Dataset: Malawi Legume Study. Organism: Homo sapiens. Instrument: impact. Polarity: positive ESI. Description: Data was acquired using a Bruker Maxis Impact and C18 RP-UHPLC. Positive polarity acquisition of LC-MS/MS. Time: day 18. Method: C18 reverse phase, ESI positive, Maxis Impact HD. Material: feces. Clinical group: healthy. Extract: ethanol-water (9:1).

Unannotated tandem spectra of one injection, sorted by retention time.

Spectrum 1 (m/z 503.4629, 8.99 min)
m/z (Th)	height
501.388	100
501.333	76
252.871	49
142.101	46
252.819	46
323.142	45
501.256	45
295.826	42
297.010	42
104.005	41
485.350	41
101.068	39
128.063	39
253.879	39

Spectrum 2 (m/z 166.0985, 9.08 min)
m/z (Th)	height
166.098	100
124.086	51
125.085	8
148.089	8
84.042	4
83.059	4
123.085	4
120.079	3
124.043	2
138.063	2
136.097	2
107.060	2
126.065	2
124.112	1

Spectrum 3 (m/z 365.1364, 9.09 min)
m/z (Th)	height
365.137	100
90.977	40
158.950	17
226.955	14
153.100	13
202.060	12
294.996	12
256.002	10
363.224	10
263.125	9
206.898	9
252.872	9
260.984	8
341.274	8

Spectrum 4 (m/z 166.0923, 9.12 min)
m/z (Th)	height
124.086	100
148.087	16
125.080	13
83.060	5
150.065	4
83.869	3
85.035	3
84.045	3
122.060	3
123.080	2
126.069	2
107.060	2
150.091	2

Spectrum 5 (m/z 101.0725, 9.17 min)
m/z (Th)	height
101.070	100
83.083	6

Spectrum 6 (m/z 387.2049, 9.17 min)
m/z (Th)	height
385.252	100
385.288	55
169.035	32
190.022	28
341.193	28
89.061	25
80.945	24
82.944	24
218.923	20
371.227	17
296.177	16
311.118	15
81.070	14
216.894	14

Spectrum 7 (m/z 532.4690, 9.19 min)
m/z (Th)	height
532.474	100
226.958	8
430.382	6
530.344	5
158.965	5
190.018	4
232.105	4
417.952	3
268.303	3
305.170	3
282.274	3
280.016	3
307.219	3
363.816	3

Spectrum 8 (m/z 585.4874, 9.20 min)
m/z (Th)	height
585.482	100
583.371	35
582.872	33
582.373	31
283.269	16
360.113	14
177.121	12
559.384	12
464.222	11
246.924	11
494.896	11
275.188	10
438.012	10
310.306	10

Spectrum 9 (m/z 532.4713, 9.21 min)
m/z (Th)	height
532.472	100
158.963	10
530.343	8
115.983	4
226.951	3
236.236	3
99.078	3
298.968	3
101.073	3
103.058	2
123.116	2
272.082	2
82.941	2
295.902	2

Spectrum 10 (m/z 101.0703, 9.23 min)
m/z (Th)	height
101.070	100
83.085	13
82.064	2

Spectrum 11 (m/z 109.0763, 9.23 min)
m/z (Th)	height
109.076	100
108.079	10
108.518	8
109.037	6

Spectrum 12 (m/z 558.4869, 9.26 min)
m/z (Th)	height
558.489	100
87.044	10
203.136	8
311.294	8
90.975	7
191.015	7
555.434	7
223.959	7
240.099	6
487.310	6
307.154	6
515.322	6
101.097	5
153.126	5

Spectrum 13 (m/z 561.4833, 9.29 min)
m/z (Th)	height
561.489	100
559.380	43
559.520	35
558.489	29
559.267	9
282.279	8
226.952	6
559.862	6
193.083	6
263.239	6
158.966	6
241.796	5
242.283	5
179.177	5

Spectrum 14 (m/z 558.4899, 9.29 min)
m/z (Th)	height
558.487	100
87.043	49
556.355	20
515.315	18
556.279	14
346.975	14
468.094	13
158.964	13
538.540	13
226.942	13
556.537	13
177.087	11
130.028	10
197.085	10

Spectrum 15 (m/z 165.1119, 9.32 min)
m/z (Th)	height
124.086	100
165.113	53
148.090	16
125.083	9
107.059	9
83.061	5
148.066	4
85.049	3
84.064	3
150.069	3
147.093	3
123.097	3
80.946	3
125.059	3

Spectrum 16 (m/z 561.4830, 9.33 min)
m/z (Th)	height
561.484	100
264.266	34
544.510	31
559.376	27
262.254	10
558.486	10
559.514	9
545.507	8
90.977	6
265.271	5
252.267	5
333.273	4
111.116	4
245.228	4

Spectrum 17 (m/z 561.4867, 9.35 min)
m/z (Th)	height
264.268	100
561.488	58
544.510	45
559.378	23
545.509	17
282.281	14
265.272	11
252.268	10
559.515	8
263.239	7
226.952	5
157.121	5
515.316	4
245.223	4

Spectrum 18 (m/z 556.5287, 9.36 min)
m/z (Th)	height
556.536	100
264.267	55
554.315	39
300.286	38
553.852	37
538.514	32
554.869	32
311.299	31
536.494	30
554.354	28
554.436	28
206.143	26
553.345	24
101.070	23

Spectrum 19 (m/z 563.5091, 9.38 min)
m/z (Th)	height
561.485	100
561.330	44
264.267	39
544.511	21
282.279	14
561.391	11
263.237	10
90.977	9
265.274	8
545.513	8
283.265	7
310.309	7
560.378	6
111.117	6

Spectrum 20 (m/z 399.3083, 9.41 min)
m/z (Th)	height
399.311	100
397.301	13
104.006	10
199.069	10
245.230	10
397.188	9
255.121	9
197.080	9
233.030	8
249.879	8
83.086	8
283.189	8
195.098	7
338.257	7

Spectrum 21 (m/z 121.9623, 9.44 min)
m/z (Th)	height
121.965	100
122.099	91
122.070	31
121.940	9

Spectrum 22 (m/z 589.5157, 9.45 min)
m/z (Th)	height
589.519	100
587.498	72
587.544	44
586.485	24
264.267	12
587.276	10
195.968	6
587.312	6
188.047	5
137.055	5
494.899	5
586.280	5
123.041	4
181.080	4

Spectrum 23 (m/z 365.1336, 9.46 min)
m/z (Th)	height
365.136	100
90.974	17
363.147	14
158.963	14
99.043	9
281.143	8
301.221	8
349.170	7
90.959	7
250.077	7
205.137	6
305.135	6
363.263	6
306.072	6

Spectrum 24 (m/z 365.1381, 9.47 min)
m/z (Th)	height
365.138	100
363.175	11
90.975	10
226.945	8
261.146	8
160.982	7
305.156	6
205.109	6
265.121	5
158.967	5
267.128	5
346.224	5
223.092	4
242.044	4

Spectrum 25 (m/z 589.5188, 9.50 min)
m/z (Th)	height
589.519	100
311.296	51
265.255	15
587.536	14
312.302	12
587.499	10
264.260	6
283.262	6
111.080	5
245.226	5
234.010	5
125.110	4
165.162	4
97.067	4

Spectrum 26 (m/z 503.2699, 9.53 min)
m/z (Th)	height
457.276	100
501.313	35
501.367	35
501.273	34
252.878	20
267.264	18
318.766	18
473.204	18
418.051	18
180.081	17
377.200	16
107.071	16
370.165	16
163.076	15

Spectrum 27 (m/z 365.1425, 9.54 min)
m/z (Th)	height
158.965	100
363.183	79
184.203	64
80.014	62
293.103	62
363.260	51
222.084	48
279.080	44
90.977	43
306.166	43
125.055	41
236.099	39
363.216	39
330.204	38

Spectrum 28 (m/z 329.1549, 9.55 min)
m/z (Th)	height
329.155	100
90.976	18
283.151	13
207.137	11
197.107	10
137.052	8
327.143	7
182.085	7
327.224	7
125.069	5
259.030	5
310.239	5
281.135	5
149.061	5

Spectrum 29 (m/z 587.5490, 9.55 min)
m/z (Th)	height
587.549	100
584.725	8
586.045	8
558.042	8
584.409	7
585.329	7
530.372	7
193.124	6
271.112	5
255.018	5
148.012	5
250.069	5
271.155	5
585.374	5

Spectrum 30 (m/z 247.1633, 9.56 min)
m/z (Th)	height
124.084	100
247.166	20
125.085	20
148.069	7
124.062	7
206.131	7
165.106	7
149.105	6
148.090	6
207.101	5
149.082	5
162.097	5
189.117	5
190.093	5

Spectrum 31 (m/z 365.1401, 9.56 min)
m/z (Th)	height
365.137	100
226.950	29
90.975	21
158.962	12
227.963	10
237.111	8
147.999	7
265.140	7
132.990	7
162.118	6
251.097	6
151.056	6
363.223	6
289.136	5

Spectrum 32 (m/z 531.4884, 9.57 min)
m/z (Th)	height
531.487	100
529.406	6
529.547	6
190.017	5
289.083	4
385.135	4
529.319	4
529.359	4
283.122	4
513.465	4
193.092	4
226.955	3
415.243	3
471.434	3

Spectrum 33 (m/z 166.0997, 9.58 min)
m/z (Th)	height
166.097	100
124.087	69
125.080	8
148.085	6
83.059	3
84.048	2
149.081	2
108.055	2
126.155	2
140.035	1

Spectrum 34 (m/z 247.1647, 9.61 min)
m/z (Th)	height
124.087	100
247.168	19
125.092	16
189.113	10
165.116	7
148.091	5
189.146	5
206.139	4
207.133	4
149.088	4
164.124	3
219.080	3
205.089	3

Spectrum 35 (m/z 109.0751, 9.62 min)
m/z (Th)	height
109.076	100
92.040	6

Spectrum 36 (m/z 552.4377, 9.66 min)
m/z (Th)	height
550.630	100
552.438	15
123.117	14
549.257	10
549.509	10
87.045	10
504.249	10
298.344	9
549.356	9
356.211	8
415.021	8
171.116	8
460.391	8
132.987	7

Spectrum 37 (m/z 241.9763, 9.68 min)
m/z (Th)	height
90.976	100
173.998	32
180.064	28
172.982	25
124.087	24
83.007	21
213.983	21
197.090	20
213.133	20
175.958	19
197.112	17
216.126	17

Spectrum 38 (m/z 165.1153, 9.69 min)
m/z (Th)	height
124.086	100
165.114	35
125.084	12
148.085	11
149.082	4
84.040	4
124.058	4
123.087	4
126.083	3
82.063	3
148.056	3
81.042	2

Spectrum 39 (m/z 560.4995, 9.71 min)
m/z (Th)	height
560.506	100
226.947	17
393.200	16
557.436	15
515.306	14
558.300	14
296.895	14
469.312	13
557.375	13
165.087	12
543.484	12
253.111	12
275.142	11
558.447	11

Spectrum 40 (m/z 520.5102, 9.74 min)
m/z (Th)	height
264.269	100
520.513	52
265.272	27
252.268	11
282.276	10
517.346	9
236.237	6
256.266	5
503.515	5
183.065	5
283.282	5
160.934	4
237.233	4
215.019	4

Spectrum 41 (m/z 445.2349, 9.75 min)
m/z (Th)	height
445.240	100
443.331	19
443.286	10
443.230	9
341.196	8
401.056	8
133.083	7
181.095	7
389.165	7
237.148	6
399.236	6
211.076	5
197.074	5
381.004	5

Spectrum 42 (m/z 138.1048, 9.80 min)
m/z (Th)	height
138.102	100
83.061	9
97.085	6
111.090	4

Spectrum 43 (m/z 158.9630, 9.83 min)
m/z (Th)	height
90.976	100
99.060	6

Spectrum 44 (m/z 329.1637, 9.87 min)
m/z (Th)	height
207.122	100
90.975	88
327.176	60
283.147	46
327.143	44
192.009	29
231.102	24
285.325	24
262.015	24
166.076	23
190.899	23
160.130	20
163.051	19
288.072	18

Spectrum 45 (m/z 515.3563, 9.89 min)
m/z (Th)	height
515.357	100
195.969	11
313.091	11
399.951	9
263.958	9
195.100	8
381.173	8
104.008	8
224.928	8
513.273	8
455.180	7
457.296	7
497.355	7
252.877	6

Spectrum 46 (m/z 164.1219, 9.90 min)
m/z (Th)	height
124.088	100
122.069	11
125.081	11
148.085	10
84.054	6
123.095	5
137.104	5
113.092	4
147.087	4
148.059	4
110.083	3
107.059	3

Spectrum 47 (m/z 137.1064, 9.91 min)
m/z (Th)	height
137.106	100
121.073	8
96.054	7
93.069	6
118.975	6
110.075	5

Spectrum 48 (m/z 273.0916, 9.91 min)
m/z (Th)	height
230.141	100
231.124	71
124.088	34
183.086	34
230.291	32
149.050	29
120.989	27
163.102	24
223.000	24
230.049	23
271.118	21
232.131	20
230.193	20
204.980	18

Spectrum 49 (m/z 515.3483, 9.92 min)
m/z (Th)	height
515.355	100
513.336	13
513.268	10
137.056	9
512.501	9
271.126	8
308.988	7
318.221	7
513.376	7
197.062	6
471.280	6
369.041	6
399.000	6
242.098	5

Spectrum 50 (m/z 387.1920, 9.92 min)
m/z (Th)	height
387.194	100
385.259	52
341.194	26
385.292	15
123.041	13
210.122	10
385.208	9
152.969	9
227.075	7
255.121	7
137.061	6
180.177	6
297.135	6
385.126	6

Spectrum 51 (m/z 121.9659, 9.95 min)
m/z (Th)	height
121.965	100
105.065	6

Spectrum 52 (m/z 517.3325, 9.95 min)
m/z (Th)	height
515.354	100
515.247	10
515.180	10
139.114	9
162.998	9
283.770	8
107.977	7
411.211	7
205.153	7
258.016	7
514.300	6
251.008	6
118.120	6
101.071	5

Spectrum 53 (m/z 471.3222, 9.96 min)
m/z (Th)	height
281.909	100
211.094	82
153.095	78
117.058	73
268.918	73
242.273	63
225.077	61
296.179	53
256.965	51
357.198	51
469.354	49
235.127	47
468.458	47
133.085	45

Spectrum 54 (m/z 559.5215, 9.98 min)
m/z (Th)	height
559.519	100
557.665	7
165.162	7
422.963	7
207.035	6
557.357	6
515.998	6
87.045	6
265.098	6
80.946	5
253.069	5
425.202	5
515.318	5
138.055	5

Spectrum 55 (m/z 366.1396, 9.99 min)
m/z (Th)	height
123.042	100
185.063	92
307.220	87
237.122	85
226.959	82
158.952	79
181.082	79
277.120	79
155.067	77
246.111	74
332.332	74
170.897	72
300.155	72
252.879	69

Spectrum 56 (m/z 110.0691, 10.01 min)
m/z (Th)	height
99.512	100

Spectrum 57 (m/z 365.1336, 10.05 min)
m/z (Th)	height
365.135	100
158.964	18
90.973	17
363.131	9
183.050	8
227.021	7
295.092	7
252.889	6
280.151	6
319.230	6
157.020	6
185.883	5
217.131	5
306.099	5

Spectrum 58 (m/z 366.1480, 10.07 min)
m/z (Th)	height
237.107	100
364.169	61
347.201	56
126.050	54
164.080	47
152.970	42
176.124	42
90.974	41
166.899	41
249.188	41
85.064	39
165.996	39
227.953	39
331.177	39

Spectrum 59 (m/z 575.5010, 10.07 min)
m/z (Th)	height
575.501	100
573.360	42
195.966	15
296.204	11
187.936	11
526.330	10
101.077	10
269.093	9
412.025	9
527.339	9
336.981	9
357.175	9
327.088	8
384.040	8

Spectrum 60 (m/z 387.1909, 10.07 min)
m/z (Th)	height
385.259	100
385.180	89
342.207	73
349.158	46
371.117	40
271.095	33
340.111	33
168.068	30
190.017	29
295.150	29
342.022	29
255.125	27
233.025	26
248.992	25

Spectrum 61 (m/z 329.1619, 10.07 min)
m/z (Th)	height
207.126	100
90.973	83
87.044	77
169.126	58
327.141	52
138.067	50
327.177	50
162.998	48
179.068	44
313.074	42
137.056	38
206.027	38
257.130	38
261.073	38

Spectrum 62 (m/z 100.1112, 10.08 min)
m/z (Th)	height
100.112	100
83.084	43
84.089	30
82.063	19

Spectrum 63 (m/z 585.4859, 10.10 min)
m/z (Th)	height
585.489	100
582.367	48
582.868	37
583.373	30
583.881	18
213.982	8
99.041	7
89.061	6
321.166	6
102.071	6
207.975	6
238.115	6
545.958	6
90.977	5

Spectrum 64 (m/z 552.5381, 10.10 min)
m/z (Th)	height
550.629	100
264.272	17
535.524	16
534.522	15
209.074	12
282.277	11
200.123	10
87.036	10
252.275	9
177.083	9
250.256	9
369.108	8
549.480	7
550.936	7

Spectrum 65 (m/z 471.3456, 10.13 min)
m/z (Th)	height
233.016	100
428.981	68
468.267	65
123.044	62
200.079	62
381.172	62
469.235	62
104.000	60
191.017	60
335.115	60
337.111	60
98.103	53
226.949	53
341.235	53

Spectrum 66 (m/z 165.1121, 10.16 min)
m/z (Th)	height
124.087	100
165.111	32
148.084	18
107.059	17
123.093	15
125.067	10
149.088	9
136.077	6
83.058	5
147.094	5
125.091	5
110.083	4
163.084	4
84.044	4

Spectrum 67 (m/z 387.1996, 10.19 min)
m/z (Th)	height
387.197	100
385.292	19
341.189	11
385.189	9
148.011	9
206.117	6
151.009	6
193.122	6
143.037	5
239.048	5
318.992	5
158.972	5
298.003	5
89.058	4

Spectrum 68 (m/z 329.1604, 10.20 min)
m/z (Th)	height
329.158	100
90.979	20
207.123	14
182.097	9
158.955	8
152.005	8
123.055	7
327.177	7
239.087	7
137.053	6
183.053	6
213.981	6
259.079	6
125.069	6

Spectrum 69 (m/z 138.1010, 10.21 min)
m/z (Th)	height
138.102	100
83.061	4
97.075	3
98.058	3
121.077	2
123.086	2

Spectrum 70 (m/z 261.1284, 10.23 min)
m/z (Th)	height
261.132	100
90.976	24
126.030	13
158.965	8
148.012	7
172.009	5
177.075	5
85.996	5
135.081	5
201.098	4
202.060	4
200.108	4

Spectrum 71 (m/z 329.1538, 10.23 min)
m/z (Th)	height
329.155	100
90.977	41
158.965	15
327.180	14
195.970	11
327.144	8
181.100	7
225.112	7
326.990	6
263.958	5
191.012	5
139.037	5
149.008	5
190.022	5

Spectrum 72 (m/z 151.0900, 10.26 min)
m/z (Th)	height
151.088	100
91.054	47
136.097	28
82.947	25
125.071	19
111.094	17
124.063	16
135.073	13

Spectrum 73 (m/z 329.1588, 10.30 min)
m/z (Th)	height
329.157	100
207.126	8
327.180	7
90.966	7
286.821	7
327.144	6
80.023	5
283.146	5
283.105	4
158.960	4
262.999	4
240.268	4
190.974	4
289.115	4

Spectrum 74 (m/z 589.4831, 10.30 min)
m/z (Th)	height
587.547	100
589.477	46
587.501	44
292.124	10
177.128	10
195.969	10
255.161	9
288.901	9
587.833	9
408.052	9
461.302	8
305.247	8
529.395	8
282.117	8

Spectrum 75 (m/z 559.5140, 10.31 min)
m/z (Th)	height
559.517	100
515.345	12
90.975	11
207.054	10
557.279	10
556.332	9
249.107	8
557.488	8
313.098	8
176.980	8
515.309	8
209.069	8
317.080	8
557.345	7

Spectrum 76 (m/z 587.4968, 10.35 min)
m/z (Th)	height
587.500	100
351.136	10
349.002	9
148.005	8
573.432	8
385.232	8
216.923	7
337.106	7
481.320	7
353.001	7
585.340	7
585.863	7
455.204	6
283.117	6

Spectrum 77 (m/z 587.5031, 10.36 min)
m/z (Th)	height
587.497	100
295.908	13
585.511	12
584.398	11
334.999	9
532.288	9
101.069	8
235.966	8
157.056	8
303.956	8
148.978	7
385.100	7
325.162	7
459.159	7

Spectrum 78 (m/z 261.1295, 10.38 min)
m/z (Th)	height
261.132	100
126.026	16
90.977	12
221.167	5
164.102	4
87.976	4
161.066	4
244.112	4
123.037	3
216.033	3

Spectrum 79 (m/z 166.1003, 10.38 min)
m/z (Th)	height
166.098	100
124.086	86
125.088	12
125.071	8
148.086	8
107.061	3
123.091	3
84.044	3
149.078	2
123.952	2
84.069	2
84.104	2

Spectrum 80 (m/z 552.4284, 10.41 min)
m/z (Th)	height
550.627	100
552.423	14
336.252	12
298.352	10
229.146	10
550.535	8
177.124	7
205.160	7
225.162	7
549.721	7
90.975	7
157.105	6
161.926	6
165.140	6

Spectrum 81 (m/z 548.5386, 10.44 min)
m/z (Th)	height
264.267	100
298.348	91
548.547	82
236.246	48
282.277	45
200.007	44
208.910	40
511.009	40
229.144	39
226.951	38
265.276	38
483.244	36
546.372	36
369.111	34

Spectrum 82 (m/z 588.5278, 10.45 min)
m/z (Th)	height
588.525	100
264.266	4
233.029	2
331.941	2
574.548	2
285.128	2
305.248	2
586.040	2
195.970	2
236.995	2
315.027	2
265.246	2
279.907	2
294.269	2

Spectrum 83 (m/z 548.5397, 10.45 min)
m/z (Th)	height
548.543	100
264.267	96
298.353	31
265.266	30
282.270	27
530.527	24
314.970	17
263.970	16
242.287	15
255.065	14
116.055	14
203.180	14
233.031	13
231.970	13

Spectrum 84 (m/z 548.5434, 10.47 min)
m/z (Th)	height
264.268	100
548.543	65
265.274	27
530.518	20
252.272	17
298.338	14
276.036	14
179.073	13
226.950	13
343.961	11
81.034	11
414.981	11
511.009	10
545.364	10

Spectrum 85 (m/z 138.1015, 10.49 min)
m/z (Th)	height
138.102	100
97.074	5

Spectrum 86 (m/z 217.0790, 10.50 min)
m/z (Th)	height
174.106	100
201.102	82
80.951	74
153.958	68
159.079	68
186.105	65
120.984	56
82.942	53
199.153	53
